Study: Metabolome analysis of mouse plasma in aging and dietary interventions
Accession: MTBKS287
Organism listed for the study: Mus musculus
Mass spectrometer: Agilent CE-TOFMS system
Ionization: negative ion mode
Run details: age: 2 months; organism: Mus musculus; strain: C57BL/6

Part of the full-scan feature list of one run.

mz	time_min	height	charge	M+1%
121.625	16.71	1.6e3	-	-
60.501	16.72	4.0e3	-	-
118.010	16.72	1.8e3	-	-
61.847	16.72	1.4e3	-	-
92.370	16.74	2.8e3	-	-
121.176	16.74	2.4e3	-	-
118.388	16.74	1.9e3	-	-
92.470	16.75	2.1e3	-	-
137.048	16.75	2.0e3	-	-
60.167	16.76	6.5e3	-	-
118.908	16.76	1.6e3	-	-
60.410	16.77	4.5e3	-	-
121.612	16.77	1.6e3	-	-
118.224	16.78	2.0e3	-	-
119.651	16.79	1.4e4	-	-
120.173	16.79	7.4e3	-	-
60.148	16.79	7.1e3	-	-
118.718	16.79	1.6e3	-	-
59.671	16.81	1.4e4	-	-
120.211	16.81	6.1e3	-	-
121.471	16.81	1.8e3	-	-
60.094	16.82	9.6e3	-	-
120.972	16.82	2.5e3	-	-
118.243	16.83	2.0e3	-	-
123.991	16.83	1.9e3	-	-
92.403	16.84	2.5e3	-	-
118.521	16.84	1.8e3	-	-
92.672	16.84	1.5e3	-	-
59.914	16.85	8.0e3	-	-
120.384	16.85	4.6e3	-	-
120.690	16.85	3.1e3	-	-
61.090	16.85	3.0e3	-	-
118.300	16.85	2.0e3	-	-
61.528	16.85	1.7e3	-	-
60.763	16.86	2.8e3	-	-
92.219	16.87	4.3e3	-	-
92.605	16.87	1.6e3	-	-
118.578	16.88	1.9e3	-	-
118.490	16.88	1.8e3	-	-
118.857	16.88	1.6e3	-	-
